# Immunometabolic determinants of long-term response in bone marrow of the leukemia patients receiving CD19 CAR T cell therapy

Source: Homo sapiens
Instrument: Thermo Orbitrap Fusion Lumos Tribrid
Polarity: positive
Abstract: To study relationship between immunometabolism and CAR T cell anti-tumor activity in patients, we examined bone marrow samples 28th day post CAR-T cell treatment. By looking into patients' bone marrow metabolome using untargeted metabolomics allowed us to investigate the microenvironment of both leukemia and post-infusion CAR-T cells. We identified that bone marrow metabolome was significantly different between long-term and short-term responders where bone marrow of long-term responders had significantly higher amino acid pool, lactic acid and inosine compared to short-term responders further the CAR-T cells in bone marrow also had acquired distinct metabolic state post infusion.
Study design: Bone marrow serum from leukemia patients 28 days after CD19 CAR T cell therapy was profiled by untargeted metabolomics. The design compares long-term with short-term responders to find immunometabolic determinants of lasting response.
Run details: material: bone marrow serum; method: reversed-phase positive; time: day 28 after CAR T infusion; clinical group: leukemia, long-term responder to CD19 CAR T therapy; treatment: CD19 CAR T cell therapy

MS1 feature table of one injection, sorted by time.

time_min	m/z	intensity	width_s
12.96	278.1751	9.1e5	4
12.96	776.2326	8.7e5	5
12.96	292.1911	7.8e5	6
12.96	208.1332	7.8e5	3
12.96	810.6001	7.8e5	6
12.96	522.3556	7.0e5	7
12.96	204.1383	6.8e5	4
12.96	236.1646	5.9e5	8
12.96	156.1383	5.6e5	10
12.97	125.9710	2.6e6	5
12.97	224.1283	2.4e6	2
12.97	165.1134	2.0e6	6
12.98	127.9661	3.0e6	6
12.99	630.7732	4.3e6	5
12.99	443.8123	4.1e6	2
12.99	439.8201	3.7e6	3
12.99	226.0123	3.6e6	6
12.99	560.7542	2.6e6	4
12.99	313.8922	2.1e6	5
12.99	250.8626	1.2e6	4
13.00	109.5153	4.4e6	4
13.00	590.7452	4.3e6	5
13.00	483.8408	4.2e6	5
13.00	631.7717	4.0e6	6
13.00	481.8448	3.9e6	6
13.00	187.9810	3.9e6	4
13.00	126.9674	3.5e6	4
13.00	181.0147	3.5e6	3
13.00	411.8257	3.4e6	3
13.00	564.7458	3.4e6	6
13.00	589.7470	3.1e6	5
13.00	101.9644	2.8e6	4
13.00	710.6809	2.7e6	4
13.00	101.0084	2.6e6	6
13.00	202.9962	2.4e6	5
13.00	146.9546	2.4e6	2
13.00	815.5986	2.4e6	4
13.00	738.6756	2.3e6	5
13.00	484.8387	2.3e6	5
13.00	185.9964	2.2e6	7
13.00	565.7445	2.2e6	6
13.00	119.9752	2.1e6	4
13.00	120.9649	2.1e6	5
13.00	629.7758	2.0e6	3
13.00	182.0225	1.9e6	5
13.00	142.9806	1.7e6	6
13.00	270.8691	1.7e6	6
13.00	199.0011	1.6e6	2
13.00	132.0348	1.3e6	8
13.01	133.9746	4.2e6	5
13.01	663.6770	4.1e6	5
13.01	739.6744	3.9e6	4
13.01	251.8605	3.8e6	6
13.01	591.7434	3.4e6	6
13.01	336.9087	3.3e6	5
13.01	440.8186	3.2e6	5
13.01	416.8155	3.2e6	6
13.01	515.7464	3.0e6	6
13.01	102.0103	2.8e6	5
13.01	712.6767	2.7e6	5
13.01	106.5201	2.4e6	6
13.01	711.6784	2.1e6	5
13.01	128.9630	1.7e6	2
13.01	298.8805	1.5e6	6
13.01	126.9699	1.5e6	5
13.01	111.5143	1.0e6	8
13.01	103.0103	8.3e5	5
13.02	517.7425	4.2e6	6
13.02	516.7442	3.7e6	6
13.02	632.7695	3.4e6	5
13.02	119.9571	3.1e6	4
13.02	514.7481	2.6e6	3
13.02	592.7423	2.5e6	6
13.02	120.0255	2.2e6	8
13.02	371.7970	1.7e6	8
13.02	558.7687	1.6e6	6
13.03	252.8582	4.0e6	6
13.03	125.9622	3.5e6	6
13.03	482.8428	3.0e6	6
13.03	372.7944	2.9e6	6
13.03	113.5184	2.8e6	6
13.03	146.9884	1.9e6	5
13.03	118.9776	1.7e6	5
13.03	135.9701	1.3e6	5
13.04	306.9173	2.9e6	6
13.04	305.9194	2.9e6	5
13.04	386.8242	2.1e6	3
13.04	385.8262	2.0e6	6
13.04	121.9661	1.1e6	5
13.04	194.1175	9.8e5	6
13.04	103.9555	8.1e5	3
13.05	337.9073	3.3e6	6
13.05	149.0961	2.9e6	7
13.05	107.0190	2.4e6	8
13.05	264.8926	1.9e6	7
13.06	307.9149	3.5e6	8
13.06	258.9373	2.3e6	3
13.06	156.9807	2.1e6	6
13.06	336.9167	2.1e6	3
13.06	152.0706	1.9e6	13
13.06	128.1070	9.1e5	4
13.06	124.0757	8.6e5	6
13.07	178.2901	3.6e6	7
13.07	123.0403	3.2e6	5
13.07	299.9641	1.8e6	4
13.07	100.0172	1.8e6	7
13.07	417.8141	1.2e6	6
13.07	363.1236	1.1e6	7
13.07	185.9931	9.9e5	3
13.08	151.0352	3.2e6	6
13.08	362.6241	1.5e6	2
13.08	407.2403	1.4e6	6
13.08	138.0914	1.1e6	8
13.08	128.0193	9.2e5	5
13.08	116.9666	8.1e5	6
13.09	289.6418	7.8e5	5
13.10	571.7739	7.3e5	3
13.11	292.9256	1.9e6	4
13.11	312.1624	1.0e6	7
13.11	320.1680	9.5e5	7
13.11	464.8697	9.3e5	4
13.11	330.9170	9.2e5	6
13.11	782.5683	8.9e5	8
13.11	155.9848	8.9e5	2
13.11	164.9900	8.3e5	3
13.12	273.9170	3.2e6	4
13.12	422.8456	2.2e6	4
13.12	423.8437	2.2e6	3
13.12	315.9414	1.8e6	5
13.12	102.5355	1.2e6	4
13.12	354.9319	1.2e6	9
13.12	284.9110	1.2e6	9
13.12	111.0391	7.2e5	5
13.13	139.0179	2.1e6	4
13.13	140.9617	2.1e6	7
13.13	311.1627	1.8e6	7
13.13	143.9969	1.7e6	5
13.13	764.5222	1.1e6	8
13.13	112.9784	1.1e6	4
13.13	153.9934	7.0e5	6
13.13	160.9836	6.9e5	6
13.14	348.6084	3.9e6	6
13.14	311.6619	2.7e6	10
13.14	339.6220	1.9e6	5
13.14	182.9619	1.5e6	18
13.14	785.5873	1.3e6	12
13.14	798.5636	1.2e6	12
13.14	275.9121	1.2e6	4
13.14	181.9884	1.1e6	6
13.14	175.9547	1.0e6	5
13.14	109.5216	9.0e5	11
13.14	154.0050	8.2e5	4
13.14	356.0541	7.1e5	6
13.14	398.7620	7.1e5	5
13.14	280.6546	6.1e5	6
13.14	303.8956	5.2e5	5
13.14	402.5592	5.2e5	3
13.15	349.1077	3.8e6	6
13.15	348.1093	1.3e6	6
13.15	285.9091	9.9e5	8
13.15	393.0741	8.2e5	3
13.15	281.6626	1.3e6	6
13.15	276.6333	1.2e6	6
13.16	598.2649	2.3e6	8
13.16	276.6523	2.1e6	8
13.16	580.2919	2.1e6	7
13.16	112.9668	2.0e6	29
13.16	307.1502	1.9e6	8
13.16	298.6470	1.8e6	7
13.16	702.1868	1.6e6	6
13.16	328.5941	1.6e6	6
13.16	701.1879	1.5e6	7
13.16	240.0997	1.4e6	7
13.16	184.0734	1.1e6	8
13.16	328.0955	1.1e6	5
13.16	826.5940	9.6e5	10
13.16	538.8153	9.3e5	4
13.16	824.5786	9.0e5	7
13.16	299.1431	7.6e5	4
13.16	277.1325	7.6e5	6
13.16	289.1769	7.5e5	4
13.16	799.5669	6.9e5	7
13.16	344.9221	6.7e5	4
13.16	340.1223	5.6e5	3
13.17	599.2635	3.7e6	8
13.17	774.5637	2.3e6	15
13.17	784.5840	2.0e6	13
13.17	553.2583	2.0e6	5
13.17	314.0301	1.8e6	7
13.17	800.5783	1.6e6	12
13.17	520.3393	1.2e6	13
13.17	184.4856	6.9e5	6
13.17	316.0254	6.7e5	6
13.18	288.1605	2.6e6	7
13.18	515.3129	2.1e6	8
13.18	317.6601	1.1e6	6
13.18	315.0279	9.7e5	7
13.18	318.1597	8.9e5	5
13.18	572.3706	7.7e5	4
13.18	280.1714	6.8e5	6
13.18	326.9370	5.7e5	3
13.19	478.3289	2.1e6	9
13.19	552.7588	1.4e6	4
13.19	110.0084	1.3e6	11
13.19	108.0228	9.7e5	11
13.20	524.2993	3.5e6	5
13.20	126.9719	2.5e6	3
13.20	306.6535	1.9e6	7
13.20	591.2620	1.6e6	6
13.20	178.9908	1.5e6	21
13.20	552.2594	1.0e6	6
13.20	295.6483	1.0e6	4
13.20	150.9958	9.6e5	12
13.20	354.1127	9.5e5	4
13.20	772.5478	7.8e5	5
13.20	355.0564	6.4e5	6
13.20	339.1228	5.7e5	4
13.20	543.2730	5.3e5	3
13.21	119.0136	3.8e6	8
13.21	195.9935	3.7e6	15
13.21	991.6705	2.5e6	7
13.21	130.5216	1.4e6	7
13.21	515.8149	8.8e5	7
13.21	224.9887	7.4e5	6
13.21	318.6587	6.6e5	6
13.21	137.9641	5.6e5	8
13.22	154.9669	2.1e6	18
13.22	178.2895	1.7e6	3
13.23	125.9642	1.1e6	32
13.26	140.9513	7.3e5	16
13.27	126.9719	4.2e6	30
13.27	167.9985	1.9e6	19
13.27	540.3039	8.3e5	8
13.27	166.9829	6.7e5	16
13.28	116.5241	7.8e5	12
13.28	193.0064	6.8e5	12
13.29	149.9880	1.5e6	23
13.32	147.0309	3.1e6	15
13.32	150.0142	1.0e6	18
13.33	145.0352	2.9e6	44
13.33	173.0302	1.1e6	18
13.34	132.0036	2.1e6	16
13.37	296.1467	2.0e6	11
13.39	152.1522	5.5e5	27
13.40	523.3586	3.9e6	13
13.40	296.6482	6.0e5	8
13.40	122.0964	5.3e5	44
13.41	271.9166	5.6e5	14
13.43	595.2569	5.4e5	12
13.44	111.5192	2.8e6	8
13.46	288.6412	1.5e6	11
13.46	138.9953	1.7e6	20
13.46	109.0224	5.2e5	20
13.48	100.5099	4.1e6	16
13.49	172.9771	4.3e6	47
13.50	130.9664	2.4e6	8
13.50	299.9129	1.1e6	16
13.50	178.2883	7.2e5	2
13.50	110.5217	7.1e5	18
13.51	111.9683	2.1e6	9
13.51	159.9691	1.4e6	23
13.51	147.9705	1.3e6	17
13.51	304.8918	9.9e5	18
13.51	139.9633	9.5e5	17
13.51	152.9949	9.4e5	21
13.51	114.9670	8.0e5	24
13.51	180.9899	6.1e5	19
13.51	155.9744	5.7e5	52
13.52	111.9844	2.7e6	9
13.52	287.8891	1.1e6	12
13.53	155.9937	6.8e5	25
13.54	130.0079	8.9e5	19
13.55	139.9822	9.2e5	7
13.56	111.9684	2.2e6	11
13.56	131.9742	1.5e6	23
13.56	276.8967	1.1e6	22
13.57	111.9844	2.8e6	22
13.57	114.9715	1.1e6	13
13.58	130.9664	3.1e6	7
13.58	127.9668	7.6e5	48
13.59	139.9822	1.1e6	2
13.59	149.9561	1.0e6	37
13.59	184.9610	8.1e5	51
13.60	167.9818	7.0e5	45
13.62	116.9619	1.3e6	3
13.64	130.0079	9.4e5	3
13.64	117.9595	8.4e5	21
13.65	132.0035	8.6e5	7
13.66	254.9155	7.6e5	22
13.67	125.9862	1.4e6	9
13.67	116.9619	1.2e6	5
13.67	130.0079	9.7e5	6
13.68	126.1365	7.8e5	27
13.69	204.9668	6.5e5	52
13.73	111.9683	1.4e6	12
13.74	280.9155	6.9e5	22
13.74	242.8843	5.7e5	21
13.75	259.8945	7.9e5	22
13.76	114.9714	1.3e6	12
13.78	172.9564	1.8e6	5
13.78	131.9297	5.3e5	4
13.80	139.9822	3.7e6	10
13.80	162.9981	3.4e6	14
13.81	116.9619	8.2e5	5
13.82	249.9133	6.9e5	18
13.82	353.8330	2.3e6	6
13.82	253.9078	1.1e6	11
13.82	354.8407	8.7e5	10
13.82	256.8917	8.7e5	11
13.82	285.9091	8.4e5	22
13.83	126.9719	1.9e6	3
13.83	286.8817	1.6e6	10
13.83	266.9381	9.9e5	15
13.83	429.7341	7.5e5	6
13.83	403.8092	6.0e5	17
13.84	112.0182	8.1e5	2
13.84	225.9117	8.0e5	15
13.84	331.8851	7.6e5	15
13.85	148.9770	8.5e5	22
13.85	370.8352	6.5e5	18
13.86	173.9887	6.5e5	51
13.87	115.9640	1.4e6	6
13.87	125.9862	1.3e6	5
13.87	112.0178	1.1e6	2
13.90	199.9879	3.1e6	51
13.91	156.9661	2.6e6	62
13.91	125.9862	1.6e6	8
13.91	130.0079	9.1e5	10
13.93	140.9820	5.9e5	10
13.94	111.9683	9.6e5	6
13.95	143.0396	1.3e6	93
13.95	148.9770	1.0e6	10
13.95	126.1364	7.1e5	14
13.95	146.9614	6.4e5	34
13.96	303.8841	1.8e6	28
13.97	236.9388	2.1e6	87
13.97	112.0179	7.7e5	9
13.97	158.9673	5.4e5	23
13.98	114.9714	1.5e6	9
13.98	275.8888	7.4e5	26
13.98	267.9020	5.6e5	72
13.99	138.9860	7.9e5	11
13.99	126.9554	5.5e5	60
14.00	176.9720	2.0e6	59
14.00	200.9720	1.9e6	92
14.01	159.9617	8.3e5	58
14.03	114.9714	1.5e6	6
14.03	110.0200	1.0e6	7
14.03	130.0079	9.9e5	16
14.04	171.9930	3.3e6	55
14.04	158.0029	2.5e6	96
14.04	164.9940	1.9e6	66
14.04	125.9862	1.5e6	5
14.04	162.0019	6.6e5	61
14.04	146.9613	6.1e5	31
14.05	138.9860	1.0e6	5
14.05	163.9979	5.8e5	54
14.09	140.9820	9.1e5	10
14.09	126.1365	6.8e5	7
14.10	111.9844	1.9e6	6
14.10	148.9770	8.8e5	10
14.12	125.9862	1.4e6	2
14.12	161.0028	6.5e5	68
14.13	114.9714	1.4e6	5
14.16	192.9899	5.3e5	63
14.20	125.9862	1.5e6	5
14.20	114.9714	1.3e6	10
14.20	271.8731	6.6e5	62
14.22	111.0202	1.1e6	3
14.22	188.9978	7.3e5	65
14.22	189.9969	6.7e5	64
14.24	149.9665	1.2e6	64
14.24	130.0079	9.9e5	11
14.24	115.9640	9.7e5	45
14.25	111.9844	1.5e6	3
14.25	111.9683	7.5e5	18
14.31	111.9844	1.3e6	21
14.31	140.9820	1.2e6	14
14.32	123.0403	5.2e5	43
14.35	126.1364	7.3e5	3
14.36	138.9860	1.6e6	18
14.37	125.9862	1.6e6	10
14.37	153.9979	1.5e6	67
14.38	114.9714	1.1e6	23
14.42	125.9862	1.6e6	5
14.42	126.1364	7.9e5	3
14.44	139.9874	1.1e6	2
14.48	139.9873	1.1e6	2
14.50	126.1364	9.3e5	6
14.52	130.0079	9.2e5	8
14.52	148.9770	6.8e5	28
14.52	111.0202	5.7e5	16
14.55	139.9874	1.1e6	5
14.58	140.9820	1.7e6	16
14.59	126.1364	7.0e5	3
14.62	140.9820	1.7e6	6
14.62	130.0079	9.5e5	5
14.64	126.1364	7.2e5	6
14.67	167.9771	3.8e6	62
14.67	130.0079	9.3e5	4
